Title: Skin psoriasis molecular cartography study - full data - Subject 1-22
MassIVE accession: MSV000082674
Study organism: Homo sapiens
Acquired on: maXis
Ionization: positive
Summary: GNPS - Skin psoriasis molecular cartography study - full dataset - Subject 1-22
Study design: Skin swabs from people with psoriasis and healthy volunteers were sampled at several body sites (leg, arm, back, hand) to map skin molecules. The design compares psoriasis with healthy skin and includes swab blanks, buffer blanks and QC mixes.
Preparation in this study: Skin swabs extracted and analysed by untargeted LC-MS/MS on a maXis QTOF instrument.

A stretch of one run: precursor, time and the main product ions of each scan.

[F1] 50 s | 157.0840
(157.085, 100)
(110.071, 58)
(112.088, 7)
(141.090, 6)
(109.062, 5)
(139.073, 5)
(95.087, 5)
(128.021, 5)
(111.056, 5)
(114.061, 5)

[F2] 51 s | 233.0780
(233.078, 100)
(217.111, 12)
(217.080, 8)
(206.103, 7)
(197.084, 6)
(206.995, 6)
(145.966, 5)
(214.070, 4)
(217.141, 4)
(167.069, 4)

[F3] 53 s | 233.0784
(233.077, 100)
(217.104, 17)
(187.142, 8)
(171.104, 7)
(173.094, 7)
(217.145, 6)
(86.095, 6)
(151.147, 6)
(224.029, 6)
(215.130, 6)

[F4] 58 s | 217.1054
(217.105, 100)
(183.103, 37)
(181.122, 11)
(173.082, 11)
(111.041, 8)
(125.059, 8)
(153.093, 8)
(207.068, 8)
(96.057, 7)
(181.088, 7)

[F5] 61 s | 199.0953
(199.093, 100)
(139.078, 14)
(181.081, 10)
(140.049, 10)
(182.094, 9)
(95.048, 9)
(141.087, 8)
(97.063, 8)
(107.085, 8)
(97.103, 8)

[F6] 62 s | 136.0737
(136.073, 100)
(89.058, 9)
(116.950, 8)
(109.058, 7)
(117.079, 7)
(119.073, 7)
(115.999, 7)

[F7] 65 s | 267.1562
(267.155, 100)
(249.149, 22)
(252.191, 12)
(115.081, 11)
(221.072, 10)
(209.082, 10)
(223.072, 9)
(189.055, 9)
(109.064, 8)
(175.110, 8)

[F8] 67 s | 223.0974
(166.084, 100)
(210.044, 95)
(205.094, 87)
(213.076, 83)
(183.096, 82)
(120.079, 81)
(97.064, 80)
(195.123, 66)
(146.069, 64)
(148.074, 58)

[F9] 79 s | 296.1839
(183.099, 100)
(166.086, 17)
(184.101, 13)
(120.082, 9)
(114.090, 7)
(181.083, 7)
(136.075, 6)
(279.199, 5)
(130.048, 4)
(101.063, 4)

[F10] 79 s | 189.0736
(146.059, 100)
(144.080, 38)
(118.064, 17)
(171.096, 12)
(143.078, 9)
(170.061, 9)
(142.062, 8)
(147.066, 7)
(97.039, 7)
(156.992, 6)

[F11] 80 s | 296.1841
(183.100, 100)
(166.086, 21)
(184.102, 13)
(120.081, 10)
(114.091, 7)
(277.120, 6)
(165.090, 4)
(231.117, 4)
(232.096, 4)
(137.059, 4)

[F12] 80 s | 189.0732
(146.059, 100)
(144.080, 35)
(189.073, 28)
(118.065, 23)
(173.081, 8)
(170.061, 8)
(147.066, 7)
(153.091, 6)
(171.105, 6)
(125.094, 6)

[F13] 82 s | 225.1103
(225.110, 100)
(114.093, 42)
(209.154, 22)
(208.097, 10)
(167.068, 9)
(170.057, 9)
(207.139, 9)
(147.117, 8)
(167.139, 7)
(149.105, 7)

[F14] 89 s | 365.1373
(365.138, 100)
(167.070, 25)
(183.099, 20)
(349.265, 18)
(185.079, 15)
(205.092, 15)
(188.070, 14)
(207.064, 14)
(173.090, 12)
(215.165, 11)

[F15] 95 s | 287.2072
(287.210, 100)
(184.169, 24)
(114.096, 14)
(169.064, 14)
(101.062, 11)
(98.061, 10)
(240.128, 9)
(90.055, 9)
(175.105, 9)
(110.068, 8)

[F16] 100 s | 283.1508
(283.152, 100)
(225.116, 17)
(163.073, 16)
(206.125, 15)
(265.147, 14)
(265.254, 14)
(223.098, 13)
(237.024, 13)
(128.078, 12)
(265.079, 12)

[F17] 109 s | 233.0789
(233.078, 100)
(217.106, 15)
(199.132, 11)
(179.105, 8)
(184.000, 7)
(140.112, 7)
(214.149, 6)
(181.083, 6)
(125.060, 6)
(93.071, 6)

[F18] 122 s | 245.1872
(132.029, 100)
(211.131, 33)
(245.188, 31)
(229.143, 23)
(86.097, 18)
(184.110, 10)
(153.092, 10)
(227.089, 8)
(143.107, 8)
(102.053, 7)

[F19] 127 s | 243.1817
(243.180, 100)
(197.128, 69)
(102.091, 44)
(225.147, 30)
(132.100, 23)
(189.094, 22)
(151.077, 18)
(165.089, 18)
(225.113, 17)
(85.043, 17)

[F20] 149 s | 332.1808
(149.059, 100)
(162.075, 23)
(273.182, 12)
(143.115, 10)
(171.113, 9)
(116.072, 9)
(150.064, 8)
(313.084, 8)
(151.042, 8)
(105.033, 7)

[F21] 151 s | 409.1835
(278.159, 100)
(409.181, 60)
(260.149, 17)
(407.184, 10)
(124.039, 9)
(237.109, 8)
(136.073, 7)
(250.071, 6)
(322.192, 6)
(141.056, 6)

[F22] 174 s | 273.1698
(273.166, 100)
(239.130, 11)
(257.139, 6)
(175.110, 5)
(212.091, 5)
(123.113, 5)
(255.155, 5)
(210.113, 5)
(237.112, 5)
(239.171, 5)

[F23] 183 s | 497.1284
(181.050, 100)
(267.156, 29)
(495.279, 13)
(343.100, 13)
(182.054, 10)
(199.059, 10)
(253.141, 8)
(325.093, 7)
(129.101, 5)
(268.158, 4)

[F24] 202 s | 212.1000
(149.060, 100)
(105.033, 31)
(150.063, 11)

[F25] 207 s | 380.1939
(173.081, 100)
(345.151, 63)
(217.113, 36)
(363.176, 33)
(262.155, 32)
(345.205, 31)
(321.204, 30)
(263.152, 26)
(181.050, 24)
(364.250, 23)

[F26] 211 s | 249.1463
(249.145, 100)
(231.138, 5)
(165.099, 4)
(199.136, 4)
(110.067, 4)
(115.078, 3)
(183.065, 3)
(193.013, 3)
(213.042, 3)
(184.126, 3)

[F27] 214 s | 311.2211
(311.218, 100)
(309.170, 61)
(165.089, 59)
(193.161, 56)
(295.212, 56)
(293.210, 51)
(155.104, 49)
(293.176, 46)
(127.112, 35)
(161.094, 35)

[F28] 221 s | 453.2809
(453.281, 100)
(451.267, 53)
(435.274, 5)
(239.088, 3)
(433.256, 3)
(173.080, 3)
(393.224, 3)
(437.239, 2)
(253.142, 2)
(351.218, 2)

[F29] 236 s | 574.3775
(574.382, 100)
(103.074, 16)
(557.354, 10)
(185.083, 9)
(143.106, 9)
(147.100, 9)
(519.330, 8)
(365.132, 8)
(335.180, 8)
(133.087, 7)

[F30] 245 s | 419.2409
(419.239, 100)
(385.223, 48)
(243.121, 44)
(401.161, 24)
(417.184, 24)
(227.130, 22)
(181.053, 21)
(417.222, 19)
(167.072, 19)
(205.085, 18)

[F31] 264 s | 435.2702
(435.271, 100)
(433.258, 40)
(433.219, 21)
(235.133, 9)
(249.154, 8)
(209.082, 6)
(401.218, 6)
(377.226, 5)
(417.225, 5)
(125.093, 5)

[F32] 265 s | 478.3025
(443.263, 100)
(478.296, 67)
(476.270, 46)
(475.266, 38)
(213.110, 30)
(261.109, 29)
(227.128, 24)
(425.263, 23)
(461.267, 19)
(444.268, 19)

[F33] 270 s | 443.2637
(99.044, 100)
(409.259, 88)
(352.134, 86)
(391.249, 76)
(427.218, 70)
(425.221, 69)
(175.113, 68)
(407.246, 61)
(143.108, 60)
(135.114, 60)

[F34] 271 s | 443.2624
(443.256, 100)
(441.253, 84)
(143.104, 82)
(409.258, 81)
(269.139, 77)
(407.247, 72)
(95.051, 64)
(113.061, 60)
(209.157, 60)
(233.153, 52)

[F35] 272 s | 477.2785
(477.284, 100)
(475.266, 95)
(441.256, 15)
(429.201, 12)
(458.259, 11)
(475.351, 11)
(457.202, 11)
(443.280, 11)
(459.242, 10)
(461.281, 10)

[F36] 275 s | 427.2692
(425.214, 100)
(205.048, 70)
(409.263, 26)
(357.098, 25)
(183.100, 22)
(393.266, 21)
(411.232, 16)
(125.060, 16)
(425.295, 16)
(83.047, 15)

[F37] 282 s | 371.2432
(371.239, 100)
(199.132, 19)
(109.101, 15)
(229.144, 14)
(369.240, 13)
(335.225, 13)
(115.075, 12)
(183.104, 11)
(300.125, 11)
(97.100, 11)

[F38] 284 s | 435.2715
(435.272, 100)
(433.255, 17)
(245.139, 9)
(227.127, 8)
(399.234, 7)
(417.212, 7)
(229.143, 5)
(217.108, 4)
(433.214, 4)
(335.179, 4)

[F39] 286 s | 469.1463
(469.147, 100)
(467.263, 6)
(233.077, 5)
(435.274, 4)
(227.129, 4)
(123.117, 4)
(189.124, 3)
(157.105, 3)
(223.133, 3)
(133.100, 2)

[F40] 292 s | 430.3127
(395.280, 100)
(245.137, 86)
(227.131, 61)
(413.258, 52)
(243.160, 45)
(430.313, 37)
(133.100, 32)
(414.258, 28)
(411.231, 26)
(377.275, 25)

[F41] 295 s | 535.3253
(535.324, 100)
(533.306, 67)
(518.326, 27)
(184.073, 22)
(419.241, 18)
(519.325, 16)
(335.183, 11)
(245.139, 11)
(319.149, 7)
(499.304, 7)

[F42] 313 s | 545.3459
(545.345, 100)
(543.331, 41)
(527.354, 19)
(217.143, 16)
(509.356, 15)
(227.129, 13)
(135.080, 13)
(429.259, 12)
(511.320, 12)
(169.121, 11)

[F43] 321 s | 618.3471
(413.217, 100)
(227.127, 94)
(583.314, 94)
(584.311, 38)
(397.220, 32)
(399.241, 22)
(615.354, 22)
(601.324, 22)
(616.335, 21)
(245.134, 20)

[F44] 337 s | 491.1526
(334.096, 100)
(149.059, 28)
(475.107, 19)
(105.033, 19)
(335.099, 11)
(371.081, 10)
(389.091, 9)
(476.111, 6)
(197.010, 5)
(489.309, 5)

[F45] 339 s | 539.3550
(125.096, 100)
(143.106, 100)
(241.085, 99)
(153.090, 78)
(539.351, 72)
(521.336, 63)
(337.105, 54)
(167.105, 52)
(523.356, 48)
(537.342, 45)

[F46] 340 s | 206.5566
(105.033, 100)
(197.015, 37)
(160.992, 24)
(194.982, 21)
(189.173, 16)
(107.088, 14)
(195.044, 12)
(99.041, 12)
(126.063, 12)
(171.112, 10)

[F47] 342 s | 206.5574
(105.033, 100)
(195.051, 38)
(197.008, 37)
(160.991, 34)
(145.101, 32)
(164.050, 26)
(177.138, 20)
(137.165, 19)
(117.072, 19)
(131.073, 19)

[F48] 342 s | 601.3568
(227.127, 100)
(337.104, 79)
(583.351, 73)
(253.147, 61)
(441.251, 52)
(271.228, 49)
(413.255, 48)
(369.229, 45)
(599.365, 45)
(581.333, 44)

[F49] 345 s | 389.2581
(371.244, 100)
(201.150, 55)
(389.255, 51)
(245.139, 39)
(227.128, 35)
(189.111, 26)
(125.096, 24)
(372.247, 24)
(387.243, 13)
(127.111, 9)

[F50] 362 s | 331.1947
(149.059, 100)
(331.198, 98)
(329.192, 9)
(109.103, 9)
(150.064, 9)
(105.037, 8)
(313.262, 8)
(95.084, 7)
(295.217, 7)
(315.128, 7)

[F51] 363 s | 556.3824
(556.378, 100)
(521.343, 96)
(227.130, 92)
(125.095, 71)
(143.106, 67)
(554.336, 66)
(127.074, 64)
(539.362, 61)
(227.165, 55)
(503.328, 44)

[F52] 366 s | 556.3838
(556.387, 100)
(143.109, 74)
(553.302, 47)
(293.215, 44)
(539.366, 43)
(107.085, 42)
(99.045, 42)
(227.128, 41)
(245.144, 41)
(95.085, 40)

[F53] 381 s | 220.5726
(105.034, 100)
(215.024, 64)
(163.072, 35)
(209.078, 21)
(105.071, 16)
(198.024, 16)
(209.063, 16)
(211.066, 13)
(199.005, 12)
(197.016, 11)

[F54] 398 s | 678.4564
(133.085, 100)
(291.234, 83)
(569.332, 64)
(427.267, 55)
(189.111, 55)
(597.362, 50)
(184.074, 46)
(399.241, 46)
(247.205, 42)
(165.091, 40)

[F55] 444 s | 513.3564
(513.356, 100)
(397.273, 32)
(511.337, 25)
(371.253, 14)
(313.216, 9)
(398.278, 8)
(455.313, 7)
(439.289, 6)
(511.410, 5)
(497.356, 5)

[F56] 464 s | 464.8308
(421.351, 100)
(449.385, 78)
(133.086, 71)
(239.147, 71)
(89.058, 60)
(463.303, 51)
(177.113, 44)
(151.096, 19)
(422.365, 17)
(351.202, 15)

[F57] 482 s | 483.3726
(481.361, 100)
(483.373, 82)
(480.386, 7)
(436.371, 7)
(435.366, 6)
(133.087, 4)
(125.098, 4)
(481.292, 4)
(239.151, 4)
(465.341, 4)

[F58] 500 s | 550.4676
(533.441, 100)
(550.466, 85)
(534.444, 43)
(133.085, 17)
(177.112, 14)
(283.175, 9)
(535.450, 9)
(89.059, 5)
(547.355, 4)
(339.326, 4)

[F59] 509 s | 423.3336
(423.339, 100)
(407.367, 4)
(407.317, 4)
(407.303, 4)
(157.120, 4)
(99.079, 3)
(161.132, 3)
(421.349, 3)
(115.078, 3)
(217.198, 3)

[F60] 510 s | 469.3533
(469.351, 100)
(467.372, 30)
(95.086, 3)
(466.371, 2)
(193.120, 2)
(179.109, 2)
(211.142, 2)
(98.109, 2)
(88.041, 2)
(197.113, 1)

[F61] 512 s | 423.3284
(423.329, 100)
(175.143, 14)
(421.310, 13)
(285.258, 12)
(123.117, 11)
(421.373, 11)
(205.194, 11)
(173.135, 11)
(95.084, 10)
(407.362, 10)

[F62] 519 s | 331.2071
(331.208, 100)
(149.060, 51)
(123.048, 7)
(329.196, 4)
(296.234, 3)
(150.060, 3)
(105.036, 3)
(153.089, 3)
(315.128, 3)
(233.191, 3)

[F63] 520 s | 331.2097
(331.211, 100)
(149.059, 33)
(329.194, 5)
(216.079, 3)
(221.116, 3)
(109.103, 3)
(150.056, 3)
(312.293, 3)
(243.987, 2)
(105.039, 2)

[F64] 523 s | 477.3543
(477.356, 100)
(475.381, 4)
(461.386, 4)
(115.077, 3)
(121.102, 3)
(135.116, 3)
(197.116, 3)
(195.124, 2)
(475.341, 2)
(191.182, 2)
